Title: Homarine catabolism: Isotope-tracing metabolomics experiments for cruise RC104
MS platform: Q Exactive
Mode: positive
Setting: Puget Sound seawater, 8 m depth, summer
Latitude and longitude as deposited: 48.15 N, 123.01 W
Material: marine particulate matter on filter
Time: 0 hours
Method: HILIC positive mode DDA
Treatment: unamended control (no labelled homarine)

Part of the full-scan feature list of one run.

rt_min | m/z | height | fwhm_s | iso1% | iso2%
21.61 | 330.975 | 7.0e3 | 14 | - | -
21.61 | 375.116 | 6.8e3 | 16 | - | -
21.63 | 361.919 | 9.5e3 | 31 | - | -
21.63 | 197.017 | 9.2e3 | 27 | - | -
21.63 | 142.123 | 8.4e3 | 24 | - | -
21.63 | 151.131 | 8.2e3 | 31 | - | -
21.63 | 229.199 | 7.0e3 | 42 | - | -
21.63 | 289.984 | 6.7e3 | 27 | - | -
21.65 | 142.048 | 1.6e4 | 32 | - | -
21.65 | 238.951 | 9.3e3 | 67 | - | -
21.65 | 172.116 | 9.2e3 | 11 | - | -
21.65 | 178.963 | 8.7e3 | 38 | - | -
21.65 | 426.948 | 6.7e3 | 13 | - | -
21.68 | 159.030 | 1.9e4 | 82 | - | -
21.68 | 123.066 | 8.9e3 | 10 | - | -
21.68 | 191.957 | 8.8e3 | 45 | - | -
21.68 | 260.997 | 6.8e3 | 18 | - | -
21.68 | 112.087 | 6.6e3 | 32 | - | -
21.70 | 165.064 | 4.0e4 | 26 | - | -
21.70 | 138.969 | 9.9e3 | 51 | - | -
21.70 | 242.996 | 9.0e3 | 45 | - | -
21.72 | 109.076 | 1.0e4 | 24 | - | -
21.72 | 308.990 | 9.2e3 | 253 | - | -
21.72 | 525.893 | 8.7e3 | 10 | - | -
21.72 | 87.056 | 7.3e3 | 29 | - | -
21.72 | 141.006 | 7.3e3 | 7 | - | -
21.72 | 257.962 | 7.0e3 | 14 | - | -
21.72 | 73.077 | 6.7e3 | 18 | - | -
21.72 | 244.934 | 6.5e3 | 9 | - | -
21.75 | 156.991 | 1.3e4 | 24 | - | -
21.75 | 149.117 | 1.1e4 | 158 | - | -
21.75 | 283.954 | 9.2e3 | 82 | - | -
21.75 | 280.998 | 6.8e3 | 13 | - | -
21.77 | 198.009 | 3.6e4 | 25 | - | -
21.77 | 300.965 | 8.6e3 | 24 | - | -
21.79 | 147.092 | 1.1e4 | 53 | - | -
21.79 | 280.002 | 6.8e3 | 11 | - | -
21.82 | 237.001 | 1.1e4 | 95 | - | -
21.84 | 354.977 | 8.0e3 | 26 | - | -
21.84 | 144.043 | 7.9e3 | 56 | - | -
21.86 | 236.953 | 1.6e4 | 78 | - | -
21.86 | 329.964 | 1.0e4 | 141 | - | -
21.86 | 309.953 | 8.4e3 | 31 | - | -
21.86 | 184.037 | 8.3e3 | 37 | - | -
21.86 | 226.024 | 7.6e3 | 13 | - | -
21.91 | 648.884 | 8.6e3 | 21 | - | -
21.91 | 315.998 | 8.0e3 | 15 | - | -
21.91 | 384.402 | 7.5e3 | 24 | - | -
21.91 | 252.144 | 6.7e3 | 12 | - | -
21.93 | 188.923 | 1.0e4 | 56 | - | -
21.93 | 115.060 | 1.0e4 | 46 | - | -
21.93 | 543.941 | 8.3e3 | 22 | - | -
21.93 | 199.169 | 6.7e3 | 8 | - | -
21.96 | 125.047 | 1.1e4 | 107 | - | -
21.96 | 73.078 | 8.3e3 | 39 | - | -
21.96 | 196.975 | 8.2e3 | 45 | - | -
21.96 | 123.055 | 7.7e3 | 16 | - | -
21.98 | 75.094 | 8.0e3 | 59 | - | -
22.00 | 172.116 | 1.0e4 | 42 | - | -
22.00 | 99.056 | 9.7e3 | 82 | - | -
22.00 | 470.938 | 7.9e3 | 12 | - | -
22.00 | 199.188 | 6.8e3 | 8 | - | -
22.02 | 177.054 | 1.7e4 | 252 | - | -
22.02 | 214.971 | 8.8e3 | 15 | - | -
22.02 | 161.107 | 7.2e3 | 32 | - | -
22.02 | 182.028 | 6.8e3 | 21 | - | -
22.05 | 244.934 | 7.9e3 | 52 | - | -
22.05 | 109.101 | 7.5e3 | 23 | - | -
22.05 | 345.916 | 7.4e3 | 11 | - | -
22.07 | 77.039 | 1.6e4 | 67 | - | -
22.07 | 122.970 | 9.6e3 | 20 | - | -
22.07 | 150.027 | 8.8e3 | 23 | - | -
22.07 | 169.122 | 8.7e3 | 11 | - | -
22.07 | 117.102 | 8.1e3 | 39 | - | -
22.09 | 181.994 | 8.3e3 | 81 | - | -
22.09 | 230.084 | 7.4e3 | 7 | - | -
22.11 | 198.009 | 3.5e4 | 38 | - | -
22.11 | 117.139 | 6.8e3 | 21 | - | -
22.14 | 220.919 | 1.6e4 | 106 | - | -
22.14 | 524.896 | 8.8e3 | 25 | - | -
22.14 | 123.016 | 7.7e3 | 10 | - | -
22.14 | 195.088 | 6.7e3 | 7 | - | -
22.14 | 80.980 | 6.6e3 | 13 | - | -
22.16 | 142.123 | 6.9e3 | 18 | - | -
22.19 | 416.978 | 1.3e4 | 99 | - | -
22.19 | 203.006 | 9.1e3 | 36 | - | -
22.19 | 137.056 | 8.7e3 | 64 | - | -
22.19 | 198.001 | 7.2e3 | 38 | - | -
22.19 | 500.948 | 6.6e3 | 21 | - | -
22.21 | 165.064 | 4.0e4 | 17 | - | -
22.21 | 201.001 | 9.5e3 | 17 | - | -
22.21 | 343.295 | 9.0e3 | 47 | - | -
22.23 | 142.048 | 1.6e4 | 15 | - | -
22.23 | 124.097 | 9.4e3 | 46 | - | -
22.23 | 418.951 | 8.9e3 | 26 | - | -
22.23 | 88.089 | 8.4e3 | 14 | - | -
22.23 | 167.043 | 7.9e3 | 39 | - | -
22.25 | 303.959 | 1.3e4 | 20 | - | -
22.25 | 214.902 | 8.3e3 | 22 | - | -
22.25 | 93.041 | 8.1e3 | 47 | - | -
22.28 | 115.557 | 1.2e4 | 49 | - | -
22.28 | 153.050 | 1.1e4 | 181 | - | -
22.28 | 243.016 | 8.4e3 | 42 | - | -
22.30 | 103.087 | 2.5e4 | 6 | - | -
22.30 | 178.963 | 9.1e3 | 37 | - | -
22.30 | 543.941 | 9.0e3 | 8 | - | -
22.30 | 495.883 | 8.4e3 | 18 | - | -
22.33 | 145.108 | 1.4e4 | 49 | - | -
22.33 | 226.053 | 9.6e3 | 26 | - | -
22.33 | 232.114 | 7.9e3 | 30 | - | -
22.33 | 202.997 | 7.6e3 | 7 | - | -
22.35 | 199.169 | 1.1e4 | 28 | - | -
22.35 | 88.089 | 8.9e3 | 69 | - | -
22.38 | 156.983 | 2.5e4 | 29 | - | -
22.38 | 256.263 | 1.0e4 | 38 | - | -
22.40 | 436.342 | 8.5e3 | 24 | - | -
22.42 | 112.076 | 1.4e4 | 105 | - | -
22.42 | 324.216 | 8.0e3 | 40 | - | -
22.42 | 73.078 | 7.5e3 | 15 | - | -
22.42 | 105.074 | 7.0e3 | 21 | - | -
22.44 | 112.051 | 9.8e3 | 110 | - | -
22.44 | 199.189 | 8.0e3 | 24 | - | -
22.44 | 74.531 | 7.1e3 | 13 | - | -
22.44 | 101.108 | 6.7e3 | 21 | - | -
22.44 | 125.107 | 6.7e3 | 15 | - | -
22.47 | 165.064 | 4.3e4 | 17 | - | -
22.47 | 344.955 | 6.9e3 | 29 | - | -
22.49 | 62.982 | 1.2e4 | 61 | - | -
22.51 | 128.954 | 1.4e4 | 70 | - | -
22.51 | 319.114 | 1.1e4 | 43 | - | -
22.51 | 178.122 | 9.2e3 | 42 | - | -
22.54 | 142.048 | 1.9e4 | 31 | - | -
22.54 | 304.937 | 8.6e3 | 53 | - | -
22.56 | 142.004 | 1.1e4 | 17 | - | -
22.56 | 525.893 | 1.0e4 | 31 | - | -
22.56 | 295.978 | 8.0e3 | 32 | - | -
22.58 | 167.061 | 9.9e3 | 44 | - | -
22.58 | 198.001 | 8.2e3 | 14 | - | -
22.58 | 253.952 | 7.6e3 | 11 | - | -
22.58 | 468.905 | 7.6e3 | 20 | - | -
22.60 | 123.055 | 8.3e3 | 20 | - | -
22.63 | 255.962 | 1.2e4 | 73 | - | -
22.63 | 268.977 | 8.5e3 | 17 | - | -
22.63 | 259.008 | 8.4e3 | 19 | - | -
22.63 | 345.915 | 7.7e3 | 18 | - | -
22.63 | 234.133 | 7.1e3 | 17 | - | -
22.63 | 187.126 | 6.8e3 | 15 | - | -
22.65 | 330.975 | 9.7e3 | 18 | - | -
22.65 | 74.531 | 8.5e3 | 7 | - | -
22.65 | 226.180 | 6.9e3 | 16 | - | -
22.68 | 168.050 | 1.1e4 | 85 | - | -
22.68 | 121.973 | 8.0e3 | 20 | - | -
22.70 | 219.971 | 9.0e3 | 17 | - | -
22.70 | 197.017 | 8.8e3 | 27 | - | -
22.70 | 101.079 | 7.7e3 | 19 | - | -
22.73 | 196.975 | 8.5e3 | 41 | - | -
22.73 | 473.901 | 7.1e3 | 10 | - | -
22.73 | 226.053 | 6.8e3 | 14 | - | -
22.75 | 91.030 | 1.2e4 | 15 | - | -
22.75 | 125.047 | 1.1e4 | 46 | - | -
22.75 | 123.394 | 1.1e4 | 46 | - | -
22.75 | 181.163 | 7.9e3 | 66 | - | -
22.75 | 354.977 | 7.9e3 | 14 | - | -
22.77 | 101.108 | 9.0e3 | 15 | - | -
22.77 | 181.994 | 8.8e3 | 15 | - | -
22.77 | 470.938 | 8.4e3 | 12 | - | -
22.79 | 199.996 | 1.2e4 | 36 | - | -
22.81 | 165.064 | 4.3e4 | 15 | - | -
22.81 | 81.521 | 1.0e4 | 40 | - | -
22.81 | 201.001 | 9.4e3 | 28 | - | -
22.84 | 198.009 | 3.4e4 | 28 | - | -
22.84 | 418.951 | 1.0e4 | 28 | - | -
22.84 | 73.078 | 9.2e3 | 5 | - | -
22.84 | 499.951 | 7.0e3 | 15 | - | -
22.86 | 309.953 | 1.2e4 | 63 | - | -
22.86 | 179.064 | 1.1e4 | 21 | - | -
22.86 | 434.929 | 8.1e3 | 45 | - | -
22.86 | 184.037 | 7.6e3 | 12 | - | -
22.86 | 184.032 | 6.8e3 | 12 | - | -
22.88 | 138.969 | 1.1e4 | 46 | - | -
22.88 | 224.987 | 1.1e4 | 139 | - | -
22.88 | 115.060 | 1.1e4 | 44 | - | -
22.88 | 274.998 | 1.0e4 | 39 | - | -
22.88 | 254.965 | 9.8e3 | 109 | - | -
22.90 | 115.059 | 1.2e4 | 36 | - | -
22.90 | 125.107 | 1.0e4 | 22 | - | -
22.90 | 117.139 | 7.8e3 | 5 | - | -
22.90 | 169.047 | 7.0e3 | 21 | - | -
22.93 | 142.048 | 1.9e4 | 12 | - | -
22.93 | 647.883 | 1.2e4 | 12 | - | -
22.93 | 524.897 | 9.3e3 | 18 | - | -
22.93 | 169.122 | 6.7e3 | 11 | - | -
22.95 | 439.994 | 1.3e4 | 61 | - | -
22.95 | 300.965 | 9.9e3 | 47 | - | -
22.95 | 256.975 | 9.3e3 | 28 | - | -
22.95 | 525.892 | 8.9e3 | 8 | - | -
22.95 | 285.988 | 6.9e3 | 28 | - | -
22.97 | 304.248 | 3.4e4 | 6 | - | -
22.97 | 106.038 | 1.4e4 | 48 | - | -
22.97 | 74.033 | 1.2e4 | 26 | - | -
22.97 | 84.058 | 1.2e4 | 46 | - | -
22.97 | 392.287 | 1.0e4 | 28 | - | -
22.97 | 111.541 | 1.0e4 | 21 | - | -
22.97 | 137.050 | 9.5e3 | 7 | - | -
22.97 | 91.055 | 7.7e3 | 34 | - | -
23.00 | 414.980 | 3.1e4 | 79 | - | -
23.00 | 412.947 | 1.9e4 | 84 | - | -
23.00 | 123.394 | 1.7e4 | 19 | - | -
23.00 | 498.950 | 1.5e4 | 54 | - | -
23.00 | 214.902 | 9.8e3 | 6 | - | -
23.00 | 241.022 | 8.8e3 | 25 | - | -
23.00 | 315.998 | 8.6e3 | 19 | - | -
23.00 | 163.524 | 8.6e3 | 6 | - | -
23.02 | 123.032 | 3.5e4 | 14 | - | -
23.02 | 503.911 | 1.5e4 | 75 | - | -
23.02 | 238.035 | 1.1e4 | 36 | - | -
23.02 | 232.114 | 1.1e4 | 18 | - | -
23.02 | 500.947 | 1.1e4 | 44 | - | -
23.02 | 280.002 | 7.1e3 | 25 | - | -
23.05 | 201.030 | 1.6e4 | 116 | - | -
23.05 | 229.950 | 1.3e4 | 85 | - | -
23.05 | 96.045 | 1.1e4 | 182 | - | -
23.05 | 157.030 | 7.1e3 | 19 | - | -
23.07 | 228.105 | 9.4e3 | 14 | - | -
23.07 | 426.948 | 9.2e3 | 16 | - | -
23.09 | 271.008 | 2.8e4 | 77 | - | -
23.09 | 542.940 | 1.8e4 | 57 | - | -
23.09 | 75.094 | 1.6e4 | 45 | - | -
23.09 | 543.941 | 1.3e4 | 40 | - | -
23.09 | 74.093 | 8.3e3 | 8 | - | -
23.09 | 544.937 | 8.1e3 | 8 | - | -
23.12 | 103.551 | 1.3e4 | 43 | - | -
23.12 | 241.010 | 1.1e4 | 34 | - | -
23.12 | 145.019 | 1.0e4 | 63 | - | -
23.12 | 642.887 | 9.7e3 | 28 | - | -
23.14 | 496.917 | 2.9e4 | 83 | - | -
23.14 | 286.985 | 1.4e4 | 65 | - | -
23.14 | 268.977 | 8.6e3 | 28 | - | -
23.14 | 454.960 | 7.5e3 | 11 | - | -
23.16 | 98.995 | 4.4e4 | 99 | - | -
23.16 | 242.995 | 1.4e4 | 33 | - | -
23.16 | 498.915 | 1.3e4 | 41 | - | -
23.16 | 98.989 | 1.0e4 | 25 | - | -
23.16 | 152.036 | 8.8e3 | 21 | - | -
23.16 | 89.060 | 8.7e3 | 36 | - | -
23.18 | 141.006 | 1.1e4 | 14 | - | -
23.18 | 329.979 | 9.3e3 | 13 | - | -
23.18 | 295.978 | 8.7e3 | 12 | - | -
23.21 | 186.961 | 1.4e4 | 87 | - | -
23.21 | 184.032 | 1.0e4 | 21 | - | -
23.21 | 499.951 | 1.0e4 | 7 | - | -
23.21 | 74.531 | 9.3e3 | 18 | - | -
23.21 | 126.020 | 9.2e3 | 17 | - | -
23.21 | 76.040 | 7.7e3 | 10 | - | -
23.23 | 73.532 | 4.2e4 | 53 | - | -
23.23 | 200.042 | 4.2e4 | 91 | - | -
23.23 | 94.544 | 2.7e4 | 76 | - | -
23.23 | 184.029 | 2.7e4 | 65 | - | -
23.23 | 647.883 | 1.7e4 | 54 | - | -
23.23 | 398.967 | 1.7e4 | 34 | - | -
23.23 | 137.056 | 1.1e4 | 31 | - | -
23.23 | 253.952 | 1.1e4 | 63 | - | -
23.23 | 167.061 | 1.0e4 | 56 | - | -
23.23 | 327.001 | 8.6e3 | 12 | - | -
23.23 | 285.974 | 8.5e3 | 18 | - | -
23.23 | 80.980 | 8.4e3 | 7 | - | -
23.23 | 60.064 | 7.6e3 | 12 | - | -
23.23 | 274.998 | 7.1e3 | 12 | - | -
23.26 | 165.064 | 4.2e4 | 7 | - | -
23.26 | 232.983 | 3.5e4 | 73 | - | -
23.26 | 352.980 | 2.3e4 | 46 | 34 | -
23.26 | 415.981 | 1.3e4 | 36 | - | -
23.26 | 316.995 | 1.2e4 | 14 | - | -
23.26 | 178.023 | 1.1e4 | 27 | - | -
23.26 | 214.971 | 8.4e3 | 12 | - | -
23.26 | 347.939 | 8.4e3 | 14 | - | -
23.26 | 519.888 | 7.1e3 | 13 | - | -
23.28 | 233.980 | 4.0e4 | 93 | - | -
23.28 | 501.913 | 2.6e4 | 51 | - | -
23.28 | 289.000 | 2.1e4 | 74 | - | -
23.28 | 185.026 | 1.7e4 | 80 | - | -
23.28 | 97.085 | 1.6e4 | 36 | - | -
23.28 | 167.043 | 1.3e4 | 30 | - | -
23.28 | 123.016 | 1.2e4 | 32 | - | -
23.28 | 603.893 | 1.1e4 | 34 | - | -
23.28 | 413.949 | 1.1e4 | 14 | - | -
23.28 | 197.972 | 9.7e3 | 8 | - | -
23.28 | 107.086 | 7.7e3 | 18 | - | -
23.30 | 497.918 | 1.4e4 | 48 | - | -
23.30 | 473.901 | 1.1e4 | 42 | - | -
23.30 | 183.081 | 8.8e3 | 17 | - | -
23.32 | 396.970 | 4.4e4 | 96 | 35 | -
23.32 | 247.983 | 3.4e4 | 88 | - | -
23.32 | 123.394 | 1.9e4 | 22 | - | -
23.32 | 122.688 | 1.7e4 | 38 | - | -
23.32 | 649.881 | 1.6e4 | 25 | - | -
23.32 | 167.013 | 1.4e4 | 85 | - | -
23.32 | 512.894 | 1.4e4 | 67 | - | -
23.32 | 166.073 | 1.1e4 | 32 | - | -
23.32 | 558.917 | 1.1e4 | 58 | - | -
23.32 | 115.557 | 1.1e4 | 16 | - | -
23.32 | 233.122 | 1.0e4 | 12 | - | -
23.32 | 232.116 | 1.0e4 | 9 | - | -
23.32 | 470.938 | 9.0e3 | 18 | - | -
23.32 | 111.117 | 8.7e3 | 12 | - | -
23.32 | 414.945 | 7.5e3 | 8 | - | -
23.34 | 203.993 | 2.8e4 | 96 | - | -
23.34 | 141.005 | 2.5e4 | 45 | - | -
23.34 | 88.113 | 1.5e4 | 86 | - | -
23.34 | 354.977 | 1.2e4 | 20 | - | -
23.34 | 254.999 | 1.1e4 | 31 | - | -
23.34 | 188.923 | 1.1e4 | 48 | - | -
23.34 | 273.939 | 1.0e4 | 29 | - | -
23.34 | 747.830 | 9.6e3 | 24 | - | -
23.37 | 83.038 | 4.4e4 | 18 | - | -
23.37 | 224.036 | 2.9e4 | 48 | - | -
23.37 | 194.077 | 1.0e4 | 37 | - | -
23.39 | 159.030 | 3.0e4 | 33 | - | -
23.39 | 142.002 | 2.2e4 | 52 | - | -
23.39 | 543.941 | 1.2e4 | 12 | - | -
23.39 | 224.055 | 8.8e3 | 20 | - | -
23.41 | 165.064 | 3.6e4 | 8 | - | -
23.41 | 95.048 | 2.2e4 | 33 | - | -
23.41 | 344.955 | 1.1e4 | 84 | - | -
23.41 | 88.023 | 1.0e4 | 13 | - | -
23.41 | 237.001 | 7.7e3 | 10 | - | -
23.43 | 198.009 | 3.4e4 | 18 | - | -
23.43 | 517.891 | 1.8e4 | 78 | - | -
23.43 | 123.015 | 1.4e4 | 84 | - | -
23.43 | 245.020 | 1.2e4 | 78 | - | -
23.43 | 236.953 | 1.2e4 | 10 | - | -
23.43 | 544.937 | 1.0e4 | 13 | - | -
23.43 | 62.982 | 9.9e3 | 9 | - | -
23.43 | 256.975 | 9.5e3 | 10 | - | -
23.43 | 158.154 | 9.5e3 | 7 | - | -
23.45 | 140.067 | 3.8e4 | 82 | - | -
23.45 | 77.039 | 3.4e4 | 16 | - | -
23.45 | 222.057 | 2.4e4 | 52 | - | -
23.45 | 142.004 | 2.2e4 | 18 | - | -
23.45 | 183.078 | 2.0e4 | 85 | - | -
23.45 | 183.035 | 1.9e4 | 14 | - | -
23.45 | 311.966 | 1.6e4 | 64 | - | -
23.45 | 96.045 | 1.4e4 | 28 | - | -
23.45 | 200.034 | 1.4e4 | 48 | - | -
23.45 | 178.014 | 1.3e4 | 47 | - | -
23.45 | 308.990 | 1.2e4 | 61 | - | -
23.45 | 185.057 | 9.5e3 | 65 | - | -
23.45 | 217.982 | 9.4e3 | 16 | - | -
23.45 | 169.047 | 9.1e3 | 14 | - | -
23.45 | 315.998 | 8.7e3 | 9 | - | -
23.45 | 123.685 | 8.5e3 | 23 | - | -
23.45 | 283.954 | 8.5e3 | 10 | - | -
23.47 | 334.089 | 3.6e4 | 34 | - | -
23.47 | 236.074 | 3.3e4 | 21 | - | -
23.47 | 144.031 | 2.7e4 | 35 | - | -
23.47 | 502.914 | 1.8e4 | 8 | - | -
23.47 | 329.964 | 1.7e4 | 60 | - | -
23.47 | 172.152 | 1.6e4 | 17 | - | -
23.47 | 89.060 | 1.4e4 | 37 | - | -
23.47 | 223.021 | 1.2e4 | 6 | - | -
23.47 | 199.996 | 1.1e4 | 14 | - | -
23.47 | 375.116 | 1.0e4 | 12 | - | -
23.47 | 198.988 | 1.0e4 | 11 | - | -
23.47 | 285.974 | 9.6e3 | 14 | - | -
23.47 | 144.043 | 7.5e3 | 14 | - | -
23.49 | 164.136 | 2.1e4 | 25 | - | -
23.49 | 186.036 | 2.1e4 | 51 | - | -
23.49 | 186.185 | 1.2e4 | 48 | - | -
23.49 | 312.016 | 1.2e4 | 54 | - | -
23.49 | 74.033 | 1.2e4 | 23 | - | -
23.49 | 303.959 | 8.4e3 | 14 | - | -
23.49 | 202.005 | 7.9e3 | 13 | - | -
23.49 | 115.087 | 7.8e3 | 8 | - | -
23.51 | 257.962 | 1.4e4 | 73 | - | -
23.51 | 117.102 | 1.2e4 | 13 | - | -
23.51 | 106.038 | 1.2e4 | 10 | - | -
23.51 | 101.038 | 1.1e4 | 40 | - | -
23.51 | 279.159 | 9.8e3 | 27 | - | -
23.51 | 200.045 | 9.5e3 | 22 | - | -
23.51 | 138.969 | 9.0e3 | 12 | - | -
23.53 | 116.126 | 2.6e4 | 382 | - | -
23.53 | 74.093 | 1.1e4 | 11 | - | -
23.53 | 186.054 | 1.1e4 | 24 | - | -
23.53 | 518.892 | 9.3e3 | 17 | - | -
23.53 | 101.022 | 7.6e3 | 10 | - | -
23.55 | 161.050 | 1.6e4 | 51 | - | -
23.55 | 114.105 | 1.3e4 | 168 | - | -
23.55 | 137.050 | 9.3e3 | 14 | - | -
23.55 | 303.928 | 8.9e3 | 16 | - | -
23.58 | 142.002 | 2.4e4 | 38 | - | -
23.58 | 201.020 | 2.0e4 | 66 | - | -
23.58 | 112.100 | 1.3e4 | 64 | - | -
23.58 | 161.059 | 9.9e3 | 19 | - | -
23.58 | 234.133 | 8.2e3 | 17 | - | -
23.60 | 226.021 | 4.3e4 | 88 | - | -
23.60 | 206.934 | 2.3e4 | 44 | - | -
23.60 | 71.069 | 1.7e4 | 26 | - | -
23.60 | 346.950 | 1.2e4 | 9 | - | -
23.60 | 255.962 | 1.2e4 | 17 | - | -
23.62 | 165.064 | 3.5e4 | 8 | - | -
